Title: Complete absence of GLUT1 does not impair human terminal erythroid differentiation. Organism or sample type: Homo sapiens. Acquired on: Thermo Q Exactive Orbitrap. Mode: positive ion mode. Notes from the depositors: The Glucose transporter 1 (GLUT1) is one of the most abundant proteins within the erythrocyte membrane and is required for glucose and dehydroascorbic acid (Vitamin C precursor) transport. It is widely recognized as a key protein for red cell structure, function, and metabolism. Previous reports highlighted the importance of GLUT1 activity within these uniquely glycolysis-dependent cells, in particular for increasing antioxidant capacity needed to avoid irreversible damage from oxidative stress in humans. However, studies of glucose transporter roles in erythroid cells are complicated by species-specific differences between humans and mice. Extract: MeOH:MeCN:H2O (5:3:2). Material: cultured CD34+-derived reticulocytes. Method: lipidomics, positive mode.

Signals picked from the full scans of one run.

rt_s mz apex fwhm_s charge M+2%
7 277.143 8.3e3 6 - -
8 415.211 1.0e4 4 - -
9 281.952 9.3e3 4 - -
9 478.280 9.0e3 6 - -
9 257.267 8.9e3 5 - -
9 213.112 9.3e3 5 - -
9 189.123 8.8e3 6 - -
21 130.050 1.6e5 11 - -
22 360.033 1.7e5 8 - -
22 206.152 1.6e5 5 - -
22 472.000 1.6e5 6 - -
22 378.959 1.4e5 9 - -
22 342.878 1.3e5 6 - -
22 352.223 1.1e5 5 - -
22 439.188 1.1e5 15 - -
22 299.157 1.1e5 15 - -
22 208.982 1.1e5 10 - -
22 487.974 8.5e4 5 - -
24 168.990 1.6e5 27 - -
24 212.043 9.0e4 15 - -
24 441.225 7.5e4 17 - -
25 166.086 1.7e5 4 - -
25 250.178 1.4e5 6 - -
25 221.117 1.1e5 4 - -
25 341.003 1.0e5 26 - -
25 266.152 9.1e4 5 - -
25 545.959 8.5e4 8 - -
25 399.178 8.3e4 14 - -
25 159.042 8.2e4 19 - -
25 261.110 7.9e4 5 - -
25 140.995 7.0e4 28 - -
25 304.066 6.7e4 12 - -
25 564.921 5.5e4 8 - -
26 421.157 1.7e5 4 - -
26 457.199 1.3e5 15 - -
26 505.199 8.9e4 15 - -
26 317.172 8.1e4 5 - -
26 165.091 7.6e4 8 - -
26 252.163 7.1e4 31 - -
26 423.214 6.4e4 19 - -
26 413.266 5.7e4 22 - -
26 175.112 5.4e4 5 - -
26 297.159 5.3e4 32 - -
26 427.232 3.7e4 10 - -
27 499.246 5.9e4 17 - -
27 206.028 3.9e4 48 - -
29 329.149 4.1e4 7 - -
29 411.258 3.9e4 9 - -
29 331.131 3.1e4 7 - -
30 273.089 7.8e4 5 - -
30 222.005 4.9e4 60 - -
30 283.993 3.1e4 23 - -
31 140.105 1.6e5 148 - -
31 154.120 1.4e5 147 - -
31 188.176 1.2e5 43 - -
31 387.180 1.0e5 4 - -
31 229.047 1.0e5 36 - -
31 239.127 9.2e4 5 - -
31 508.990 4.1e4 23 - -
31 524.965 2.6e4 7 - -
31 374.963 2.5e4 7 - -
33 469.364 1.2e5 9 - -
33 287.244 1.1e5 23 - -
33 362.759 5.2e4 13 - -
33 493.014 2.9e4 8 - -
33 590.992 2.4e4 7 - -
33 313.024 2.2e4 8 - -
34 179.107 1.7e5 5 - -
34 262.982 1.3e5 53 - -
34 362.957 5.6e4 32 - -
34 156.079 3.5e4 61 - -
34 173.078 3.3e4 34 - -
34 331.004 2.7e4 8 - -
35 295.227 6.2e4 9 - -
35 335.219 5.9e4 8 - -
35 277.216 4.4e4 9 - -
35 288.992 4.2e4 40 - -
35 281.175 4.1e4 9 - -
35 296.928 2.9e4 42 - -
35 279.194 2.4e4 14 - -
37 223.064 1.6e5 6 - -
37 300.199 6.3e4 6 - -
38 283.190 1.7e5 4 - -
38 149.060 1.7e5 6 - -
38 361.186 1.5e5 4 - -
38 377.163 1.4e5 4 - -
38 223.133 1.3e5 4 - -
38 868.553 1.1e5 8 - -
38 361.115 9.5e4 4 - -
38 399.089 9.1e4 5 - -
38 651.171 9.0e4 4 - -
38 399.145 8.0e4 6 - -
38 146.081 6.1e4 100 - -
38 249.185 5.6e4 36 - -
38 724.510 2.9e4 13 - -
39 451.221 8.2e4 5 - -
39 219.138 8.0e4 8 - -
39 452.219 6.6e4 5 - -
39 510.273 5.0e4 5 - -
39 424.282 3.0e4 6 - -
